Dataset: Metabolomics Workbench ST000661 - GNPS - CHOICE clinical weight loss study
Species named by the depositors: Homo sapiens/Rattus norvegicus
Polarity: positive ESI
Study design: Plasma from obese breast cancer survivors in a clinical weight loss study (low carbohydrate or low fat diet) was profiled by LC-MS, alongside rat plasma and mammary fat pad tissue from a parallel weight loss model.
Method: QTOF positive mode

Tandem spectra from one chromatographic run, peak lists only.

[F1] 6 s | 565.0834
{"peakList": [[116.9679, 5], [195.0353, 31], [268.9494, 3], [310.9942, 5], [329.0074, 17], [371.0536, 100], [565.0775, 7]]}

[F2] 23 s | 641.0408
{"peakList": [[219.0912, 18], [220.0984, 8], [221.1092, 18], [265.0972, 100], [266.1007, 10], [293.0927, 31], [411.0416, 51], [587.0538, 54], [605.0638, 71], [623.0509, 6]]}

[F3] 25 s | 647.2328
{"peakList": [[136.9398, 39], [218.9450, 30], [300.9470, 50], [302.9428, 63], [318.9196, 29], [466.9500, 53], [482.9259, 59], [548.9562, 53], [629.2205, 32], [647.2372, 100]]}

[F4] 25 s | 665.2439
{"peakList": [[315.0941, 15], [315.1337, 25], [333.1068, 19], [418.9880, 12], [443.1422, 23], [500.9172, 12], [529.2074, 37], [629.2253, 15], [647.2400, 17], [665.2436, 100]]}

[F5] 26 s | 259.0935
{"peakList": [[85.0416, 3], [94.9292, 19], [94.9400, 6], [98.9805, 8], [136.9402, 17], [177.0315, 6], [180.9812, 3], [217.0204, 10], [218.0207, 23], [259.0916, 100]]}

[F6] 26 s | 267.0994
{"peakList": [[71.9523, 1], [94.9319, 2], [133.0988, 1], [153.0575, 3], [160.9007, 4], [165.0666, 4], [168.9451, 2], [207.0894, 6], [249.1879, 5], [267.0983, 100]]}

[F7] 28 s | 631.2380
{"peakList": [[94.9312, 3], [176.8729, 21], [270.9428, 5], [283.1061, 5], [299.1266, 6], [299.1435, 8], [399.1639, 6], [586.9207, 10], [613.2291, 11], [631.2417, 100]]}

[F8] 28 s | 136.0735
{"peakList": [[91.0603, 11], [109.0089, 14], [136.0724, 100]]}

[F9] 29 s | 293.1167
{"peakList": [[146.8724, 16], [148.8836, 25], [148.8957, 8], [209.1249, 79], [232.9842, 100], [233.0090, 10]]}

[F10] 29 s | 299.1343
{"peakList": [[130.9331, 7], [130.9485, 9], [187.0023, 26], [197.1171, 11], [217.0177, 32], [238.9971, 19], [239.1137, 5], [240.1295, 9], [271.1469, 3], [299.1365, 100]]}

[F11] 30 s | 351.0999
{"peakList": [[149.0274, 14], [197.0864, 24], [217.0253, 25], [217.0419, 25], [235.0997, 35], [285.0482, 29], [307.0757, 80], [351.0964, 100]]}

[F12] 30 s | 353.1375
{"peakList": [[146.8698, 8], [148.8910, 24], [195.0352, 46], [232.9790, 100], [293.0002, 22], [293.0085, 84], [335.0348, 24]]}

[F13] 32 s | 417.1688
{"peakList": [[116.9703, 19], [195.0328, 15], [217.0150, 10], [223.1832, 7], [236.9738, 15], [417.1747, 100]]}

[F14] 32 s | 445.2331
{"peakList": [[59.0648, 36], [195.0376, 5], [251.1027, 18], [253.2032, 3], [325.0688, 2], [347.0144, 2], [383.0555, 3], [404.0729, 16], [427.1101, 3], [445.2323, 100]]}

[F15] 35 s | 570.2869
{"peakList": [[116.9685, 15], [195.0360, 100], [570.2878, 65]]}

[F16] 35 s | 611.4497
{"peakList": [[219.1738, 35], [376.2583, 69], [611.4512, 100]]}

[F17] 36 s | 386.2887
{"peakList": [[131.0869, 13], [163.0787, 5], [173.1320, 16], [313.1649, 9], [323.2007, 100], [323.2368, 7], [324.9797, 6], [326.1785, 13], [368.1610, 5], [386.2907, 85]]}

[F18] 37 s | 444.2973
{"peakList": [[69.0485, 7], [209.1308, 10], [210.1226, 10], [275.1678, 9], [292.1992, 33], [302.1824, 12], [346.0210, 27], [376.2621, 100], [403.0720, 40], [403.0949, 5]]}

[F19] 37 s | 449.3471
{"peakList": [[74.1042, 3], [255.0034, 9], [337.0154, 7], [351.1866, 14], [376.2530, 39], [376.2651, 11], [393.0842, 44], [408.1832, 15], [449.3453, 100]]}

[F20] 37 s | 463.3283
{"peakList": [[57.0729, 2], [88.0811, 6], [116.9701, 14], [195.0368, 17], [376.2571, 65], [376.2729, 14], [403.0702, 15], [463.3237, 100]]}

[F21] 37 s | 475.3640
{"peakList": [[100.1135, 10], [256.9674, 4], [302.1831, 7], [307.1881, 4], [376.2561, 83], [414.2106, 11], [415.2068, 51], [415.2419, 3], [457.3556, 3], [475.3621, 100]]}

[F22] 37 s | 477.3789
{"peakList": [[101.0747, 1], [102.0970, 3], [102.1297, 24], [195.0352, 8], [293.1861, 1], [376.2574, 36], [378.2654, 5], [417.1464, 6], [417.1997, 2], [477.3780, 100]]}

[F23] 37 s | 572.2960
{"peakList": [[116.9674, 16], [117.9725, 4], [159.0223, 3], [195.0355, 58], [196.0394, 38], [197.0406, 20], [414.2084, 7], [572.2913, 100]]}

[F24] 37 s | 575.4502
{"peakList": [[142.1587, 38], [195.0358, 4], [200.2000, 32], [376.2662, 24], [398.2398, 3], [515.1569, 9], [515.2601, 9], [535.1984, 5], [557.3960, 5], [575.4518, 100]]}

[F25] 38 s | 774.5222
{"peakList": [[398.2409, 99], [399.2442, 100]]}

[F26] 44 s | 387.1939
{"peakList": [[175.0155, 39], [231.0768, 7], [275.0683, 9], [331.1309, 100], [387.1917, 89]]}

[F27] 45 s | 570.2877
{"peakList": [[116.9685, 13], [195.0358, 100], [570.2867, 76]]}

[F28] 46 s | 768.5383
{"peakList": [[376.2593, 100], [393.2857, 59], [751.5103, 10], [768.5365, 18]]}

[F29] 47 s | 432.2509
{"peakList": [[195.0354, 14], [237.0853, 18], [238.0830, 13], [331.1307, 69], [387.1942, 100], [390.9749, 16], [391.1660, 16], [396.2925, 12], [415.2120, 36], [432.2490, 55]]}

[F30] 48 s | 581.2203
{"peakList": [[116.9686, 13], [195.0361, 100], [581.2199, 60]]}

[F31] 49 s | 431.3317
{"peakList": [[116.9685, 22], [177.1272, 8], [195.0363, 64], [237.0827, 100], [269.1909, 5], [367.2989, 10], [371.1931, 7], [377.2832, 12], [395.2925, 40], [413.3056, 27]]}

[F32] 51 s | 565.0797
{"peakList": [[116.9682, 4], [195.0363, 28], [268.9500, 3], [310.9961, 5], [329.0071, 16], [371.0538, 100], [565.0828, 9]]}

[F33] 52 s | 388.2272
{"peakList": [[72.0826, 7], [175.0159, 12], [176.0238, 11], [195.0374, 6], [315.1335, 8], [331.1260, 9], [332.1341, 18], [371.1840, 14], [371.2206, 13], [388.2282, 100]]}

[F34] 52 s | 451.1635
{"peakList": [[165.0281, 5], [175.0174, 8], [275.0663, 6], [331.1302, 21], [377.0862, 7], [387.1955, 22], [390.9727, 15], [395.1002, 20], [433.1476, 19], [451.1644, 100]]}

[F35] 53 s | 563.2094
{"peakList": [[116.9688, 25], [195.0361, 100], [371.0507, 12], [563.2064, 28]]}

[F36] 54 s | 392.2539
{"peakList": [[116.9644, 8], [134.9778, 3], [195.0303, 8], [207.1152, 23], [224.1393, 17], [308.1854, 28], [308.2018, 48], [374.2274, 6], [374.2491, 13], [392.2513, 100]]}

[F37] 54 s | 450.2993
{"peakList": [[195.0370, 13], [293.0308, 15], [337.0211, 37], [338.0301, 43], [390.9702, 21], [393.0788, 17], [394.0846, 100], [394.1054, 23], [405.1628, 71], [409.2068, 15]]}

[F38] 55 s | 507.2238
{"peakList": [[175.0190, 10], [195.0331, 19], [254.9795, 12], [331.1321, 32], [387.2100, 12], [405.9437, 10], [422.1719, 11], [433.1458, 21], [451.1636, 100], [451.1930, 22]]}

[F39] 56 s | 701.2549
{"peakList": [[116.9678, 5], [195.0357, 56], [451.1628, 7], [645.1882, 14], [699.0176, 2], [701.2550, 100]]}

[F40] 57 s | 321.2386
{"peakList": [[98.9721, 3], [149.1363, 3], [200.9744, 4], [215.0891, 6], [239.1318, 63], [239.1516, 11], [257.1336, 4], [257.1433, 13], [280.1624, 14], [321.2384, 100]]}

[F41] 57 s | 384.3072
{"peakList": [[85.0322, 11], [133.1191, 7], [191.1420, 6], [229.1914, 9], [293.0822, 24], [331.2649, 100], [343.1186, 5], [349.2748, 59], [367.2818, 20], [367.3020, 11]]}

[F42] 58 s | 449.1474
{"peakList": [[254.9999, 5], [337.0224, 43], [337.0467, 7], [393.0867, 100], [449.1467, 58]]}

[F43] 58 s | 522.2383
{"peakList": [[195.0323, 4], [260.9990, 10], [337.0240, 12], [393.0854, 38], [393.1127, 5], [449.1494, 100], [522.2363, 14]]}

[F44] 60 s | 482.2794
{"peakList": [[116.9686, 18], [165.0330, 3], [195.0383, 56], [196.0435, 15], [370.1913, 16], [411.3187, 41], [425.1159, 11], [426.1181, 100], [441.1176, 11], [482.2821, 24]]}

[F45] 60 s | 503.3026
{"peakList": [[116.9669, 40], [195.0362, 93], [217.0964, 86], [217.1185, 11], [297.1379, 9], [391.1026, 15], [443.0023, 16], [443.1701, 11], [447.1641, 100], [503.3046, 25]]}

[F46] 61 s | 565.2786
{"peakList": [[116.9691, 6], [195.0356, 31], [268.9505, 4], [310.9948, 5], [329.0076, 15], [371.0539, 100], [565.2794, 23]]}

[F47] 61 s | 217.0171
{"peakList": [[98.9781, 3], [158.0122, 13], [217.0162, 100]]}

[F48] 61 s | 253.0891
{"peakList": [[59.0640, 43], [114.9538, 4], [116.9679, 74], [134.9792, 5], [195.0352, 100], [253.0884, 9]]}

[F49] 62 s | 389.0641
{"peakList": [[116.9681, 32], [134.9792, 4], [195.0358, 100], [371.0540, 19], [389.0641, 4]]}

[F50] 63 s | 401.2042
{"peakList": [[59.0644, 100], [59.0771, 18], [149.0301, 29], [289.0827, 81]]}

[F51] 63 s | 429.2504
{"peakList": [[59.0730, 16], [193.0237, 15], [195.0295, 19], [235.0661, 17], [237.0770, 24], [268.9438, 23], [271.1622, 9], [308.9416, 39], [369.1133, 11], [429.2509, 100]]}

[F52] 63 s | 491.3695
{"peakList": [[59.0641, 11], [86.0959, 13], [116.9695, 16], [195.0383, 7], [331.2554, 17], [385.3411, 9], [431.1621, 30], [431.1805, 20], [432.2187, 100], [473.2926, 42]]}

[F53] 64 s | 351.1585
{"peakList": [[133.0300, 11], [193.0645, 100], [202.0739, 7], [205.1012, 10], [221.0961, 20], [231.0762, 41], [249.0920, 13], [259.0775, 21], [277.0855, 95], [351.1567, 19]]}

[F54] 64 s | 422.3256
{"peakList": [[81.0788, 2], [85.0303, 4], [95.0874, 1], [149.0292, 5], [175.0151, 3], [349.0979, 39], [381.1251, 12], [405.1588, 28], [422.3251, 100]]}

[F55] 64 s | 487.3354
{"peakList": [[146.8699, 1], [148.8872, 4], [232.9832, 10], [293.1949, 8], [324.9025, 11], [337.1984, 2], [427.0170, 44], [427.2186, 10], [487.3398, 100]]}

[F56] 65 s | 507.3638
{"peakList": [[116.9699, 7], [195.0372, 53], [339.2531, 3], [447.1391, 3], [451.1735, 25], [489.2805, 10], [507.3684, 100]]}

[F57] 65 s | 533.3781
{"peakList": [[195.0360, 24], [195.0512, 5], [235.1716, 6], [237.1650, 4], [339.2505, 17], [403.3163, 12], [473.1869, 5], [497.3748, 3], [515.3804, 26], [533.3820, 100]]}

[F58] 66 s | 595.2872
{"peakList": [[59.0634, 8], [195.0361, 12], [196.0374, 4], [217.0161, 5], [237.0818, 6], [358.2271, 2], [401.1914, 68], [595.2880, 100]]}

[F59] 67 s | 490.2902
{"peakList": [[146.9760, 2], [195.0306, 6], [195.0413, 6], [285.2509, 15], [431.2159, 35], [431.2425, 12], [490.2859, 100]]}

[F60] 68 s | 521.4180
{"peakList": [[165.0301, 8], [185.0805, 4], [195.0380, 21], [217.0950, 10], [345.2877, 24], [347.3017, 18], [461.2618, 7], [504.2257, 44], [504.2428, 98], [521.4122, 100]]}
